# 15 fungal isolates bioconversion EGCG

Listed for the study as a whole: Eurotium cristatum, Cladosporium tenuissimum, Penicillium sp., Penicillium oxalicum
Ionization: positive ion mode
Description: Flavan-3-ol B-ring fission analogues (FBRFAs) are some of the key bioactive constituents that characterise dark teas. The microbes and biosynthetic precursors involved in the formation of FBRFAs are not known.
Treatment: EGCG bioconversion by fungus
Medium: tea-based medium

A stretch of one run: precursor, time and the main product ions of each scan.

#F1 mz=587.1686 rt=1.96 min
[587.1639, 100%]  [263.0620, 30%]  [182.0317, 29%]  [191.0339, 23%]  [272.0629, 19%]  [344.0860, 10%]  [201.0048, 9%]  [325.1065, 8%]  [127.0394, 8%]  [152.0211, 7%]  [254.0529, 7%]  [145.0466, 7%]  [200.0427, 6%]  [261.0197, 6%]  [487.1582, 6%]  [243.0132, 5%]  [85.0263, 5%]  [173.0229, 4%]  [115.0404, 4%]  [349.0771, 4%]  [219.0131, 4%]

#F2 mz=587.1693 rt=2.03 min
[587.1684, 100%]  [182.0339, 30%]  [263.0632, 25%]  [272.0651, 18%]  [200.0452, 10%]  [191.0367, 10%]  [344.0911, 7%]  [127.0380, 6%]  [145.0471, 6%]  [85.0309, 5%]  [254.0518, 5%]  [325.1093, 4%]  [349.0809, 4%]  [225.0506, 3%]  [152.0178, 3%]  [81.0326, 3%]  [219.0145, 3%]  [163.0629, 3%]

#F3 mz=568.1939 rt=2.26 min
[325.1122, 100%]  [145.0484, 88%]  [163.0589, 50%]  [127.0392, 38%]  [85.0280, 31%]  [487.1706, 23%]  [326.1190, 18%]  [146.0534, 17%]  [97.0257, 14%]  [289.0952, 12%]  [91.0394, 11%]  [488.1544, 9%]  [87.0466, 8%]  [109.0297, 7%]  [327.1162, 5%]

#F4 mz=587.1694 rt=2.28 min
[587.1682, 100%]  [263.0605, 26%]  [344.0872, 10%]  [182.0364, 8%]  [191.0352, 7%]  [272.0647, 7%]  [219.0143, 6%]  [200.0456, 5%]  [173.0274, 5%]  [254.0555, 5%]  [145.0499, 5%]  [233.0459, 4%]  [127.0385, 3%]  [201.0068, 3%]  [152.0247, 3%]  [97.0287, 3%]  [264.0612, 3%]  [261.0181, 3%]  [325.1179, 3%]  [363.0580, 3%]  [273.0459, 2%]  [161.0303, 2%]  [423.1024, 2%]  [170.0340, 2%]  [279.0301, 2%]

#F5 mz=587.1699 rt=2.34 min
[587.1690, 100%]  [263.0599, 24%]  [191.0356, 14%]  [182.0364, 12%]  [254.0601, 10%]  [272.0632, 7%]  [344.0970, 7%]  [200.0462, 7%]  [127.0364, 6%]  [143.0109, 5%]  [145.0500, 4%]  [243.0195, 4%]  [161.0284, 4%]  [261.0326, 4%]  [363.0632, 3%]  [233.0459, 3%]  [152.0238, 3%]  [255.0429, 3%]

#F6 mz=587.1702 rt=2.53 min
[587.1693, 100%]  [182.0322, 26%]  [263.0656, 19%]  [272.0630, 18%]  [344.0934, 10%]  [261.0192, 9%]  [381.0640, 8%]  [200.0487, 8%]  [145.0440, 7%]  [97.0296, 5%]

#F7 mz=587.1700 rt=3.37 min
[587.1664, 100%]  [263.0602, 32%]  [182.0340, 15%]  [272.0650, 12%]  [191.0377, 11%]  [344.0844, 8%]  [200.0445, 6%]  [145.0441, 4%]  [254.0553, 4%]  [127.0403, 4%]  [161.0283, 3%]  [261.0336, 3%]  [201.0075, 3%]  [169.0244, 3%]  [173.0365, 3%]  [155.0293, 3%]  [303.0387, 3%]  [291.0451, 3%]  [152.0236, 2%]  [237.0241, 2%]  [85.0273, 2%]  [265.0443, 2%]  [182.9980, 2%]  [219.0203, 2%]  [425.1178, 2%]  [167.0333, 2%]  [231.0206, 2%]  [345.0850, 2%]  [189.0078, 2%]  [158.9961, 2%]  [264.0624, 2%]  [224.0458, 2%]

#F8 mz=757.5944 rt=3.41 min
[325.1106, 100%]  [145.0485, 88%]  [163.0586, 60%]  [127.0384, 35%]  [85.0285, 31%]  [487.1662, 25%]  [326.1190, 15%]  [649.2171, 15%]  [488.1653, 11%]  [97.0292, 9%]  [146.0565, 8%]  [109.0293, 7%]  [650.2296, 5%]  [289.0938, 5%]  [164.0572, 5%]  [327.1133, 4%]  [87.0386, 4%]

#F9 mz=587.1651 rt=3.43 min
[587.1669, 100%]  [263.0601, 20%]  [182.0334, 17%]  [191.0408, 12%]  [344.0909, 8%]  [254.0559, 6%]  [272.0650, 5%]  [85.0284, 5%]  [200.0425, 4%]  [161.0273, 3%]  [219.0203, 3%]  [140.0190, 3%]  [182.9901, 3%]  [243.0235, 2%]  [245.0540, 2%]  [381.0749, 2%]  [189.0065, 2%]  [237.0311, 2%]  [127.0378, 2%]  [255.0589, 2%]  [87.0466, 2%]  [155.0239, 2%]  [423.0779, 2%]  [264.0683, 2%]  [425.1160, 2%]

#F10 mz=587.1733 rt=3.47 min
[587.1684, 100%]  [182.0331, 16%]  [272.0648, 15%]  [263.0596, 14%]  [173.0301, 12%]  [344.0860, 9%]  [425.1125, 9%]  [127.0357, 8%]  [161.0200, 8%]  [254.0676, 8%]  [200.0473, 7%]  [191.0383, 6%]  [261.0359, 6%]  [273.0635, 6%]  [303.0280, 6%]

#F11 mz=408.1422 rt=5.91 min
[217.0701, 100%]  [320.1091, 97%]  [408.1417, 22%]  [235.0791, 21%]  [241.0783, 15%]  [166.0435, 12%]  [153.0435, 10%]  [321.1137, 9%]  [232.0726, 9%]  [175.0515, 7%]  [144.0381, 6%]  [311.1039, 5%]  [127.0343, 5%]  [136.0414, 4%]  [287.0615, 4%]  [218.0746, 4%]  [138.0646, 4%]  [194.0774, 3%]  [196.0508, 3%]  [329.1114, 3%]  [204.0663, 3%]

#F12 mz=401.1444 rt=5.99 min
[207.0627, 100%]  [312.1199, 11%]  [315.1097, 10%]  [313.1202, 9%]  [195.0932, 6%]  [208.0666, 6%]  [209.0749, 5%]

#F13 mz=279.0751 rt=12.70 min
[139.0393, 100%]  [277.0720, 61%]  [140.0415, 11%]  [231.0653, 8%]  [151.0390, 6%]  [163.0401, 5%]  [203.0698, 4%]  [95.0483, 3%]  [111.0427, 3%]  [259.0594, 3%]

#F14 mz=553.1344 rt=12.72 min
[277.0722, 100%]  [139.0390, 82%]  [278.0766, 15%]  [231.0641, 9%]  [140.0402, 7%]  [151.0376, 6%]  [163.0361, 5%]  [203.0696, 4%]  [259.0623, 3%]

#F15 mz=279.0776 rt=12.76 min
[139.0382, 100%]  [277.0709, 59%]  [140.0417, 9%]  [163.0359, 9%]  [231.0630, 8%]  [259.0611, 6%]  [203.0684, 5%]  [151.0385, 4%]  [95.0475, 4%]  [93.0318, 4%]  [232.0665, 3%]  [111.0455, 3%]

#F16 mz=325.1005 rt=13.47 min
[281.0588, 100%]  [325.0980, 86%]  [146.0234, 36%]  [137.0220, 26%]  [282.0620, 20%]  [130.0329, 14%]  [162.0182, 13%]  [188.0813, 10%]  [266.0716, 10%]  [279.0712, 9%]  [253.0562, 8%]  [263.0806, 8%]  [264.0838, 7%]  [280.0782, 7%]  [235.0683, 7%]  [220.0618, 7%]  [178.0353, 7%]  [225.0591, 6%]  [236.0763, 5%]  [308.0695, 5%]  [233.0656, 5%]  [306.0993, 5%]

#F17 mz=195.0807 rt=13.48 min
[138.0651, 100%]  [149.0564, 67%]  [177.0511, 42%]  [110.0689, 40%]  [103.0524, 34%]  [107.0500, 18%]  [139.0709, 17%]  [104.0482, 16%]  [123.0438, 15%]  [83.0617, 14%]  [150.0675, 12%]  [131.0514, 12%]

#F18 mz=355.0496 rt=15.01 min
[275.0930, 100%]  [257.0822, 66%]  [355.0483, 53%]  [229.0858, 38%]  [256.0728, 15%]  [276.0948, 13%]  [274.0831, 13%]  [258.0852, 9%]  [214.0564, 7%]  [228.0786, 7%]  [183.0805, 7%]  [197.0588, 6%]  [230.0880, 6%]  [201.0917, 6%]  [169.0654, 5%]  [211.0707, 5%]  [198.0667, 4%]  [185.0583, 4%]  [227.0638, 4%]  [141.0693, 3%]

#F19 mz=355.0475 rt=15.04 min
[275.0919, 100%]  [355.0508, 59%]  [257.0809, 47%]  [229.0851, 23%]  [276.0935, 16%]  [274.0805, 15%]  [258.0837, 13%]  [256.0709, 12%]  [228.0787, 11%]  [201.0895, 9%]  [169.0656, 6%]  [197.0582, 6%]  [211.0712, 5%]  [214.0607, 5%]  [242.0551, 4%]  [183.0800, 4%]  [226.0585, 3%]  [230.0848, 3%]

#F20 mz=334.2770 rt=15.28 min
[334.2753, 100%]  [316.2655, 22%]  [317.2607, 11%]  [242.2124, 6%]  [128.1057, 5%]

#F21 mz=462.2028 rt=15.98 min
[462.2044, 100%]  [430.1731, 20%]  [180.0656, 10%]  [431.1797, 9%]  [444.1903, 6%]  [446.1856, 5%]

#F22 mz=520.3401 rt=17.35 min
[184.0713, 100%]  [520.3376, 43%]  [125.0014, 11%]  [185.0744, 7%]  [86.0974, 7%]  [337.2845, 5%]

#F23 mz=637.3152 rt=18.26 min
[637.3120, 100%]  [337.0245, 17%]  [393.0887, 17%]  [581.2540, 13%]  [147.1134, 9%]  [635.4393, 8%]  [525.1797, 7%]  [526.1896, 5%]  [582.2518, 3%]  [83.0536, 3%]  [239.0511, 3%]  [583.2447, 2%]

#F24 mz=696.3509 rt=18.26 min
[637.3143, 100%]  [638.3138, 39%]  [696.3483, 26%]  [581.2552, 19%]  [337.0262, 15%]  [393.0900, 14%]  [525.1773, 11%]  [147.1174, 9%]  [639.3180, 6%]  [239.0479, 5%]  [582.2513, 4%]  [659.2889, 4%]  [526.1793, 3%]  [394.0987, 3%]  [83.0499, 3%]

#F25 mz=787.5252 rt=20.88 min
[125.0801, 100%]  [124.0873, 25%]  [126.0728, 22%]  [123.0916, 21%]  [787.5291, 19%]  [663.4583, 13%]  [495.2724, 4%]  [551.3378, 4%]  [664.4437, 4%]

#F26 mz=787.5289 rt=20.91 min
[125.0800, 100%]  [124.0849, 30%]  [787.5198, 15%]  [123.0912, 15%]  [126.0719, 9%]  [663.4547, 7%]  [664.4474, 6%]  [785.5443, 5%]  [551.3110, 5%]  [552.3344, 4%]

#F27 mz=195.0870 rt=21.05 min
[195.0881, 100%]  [138.0659, 20%]  [123.0408, 6%]
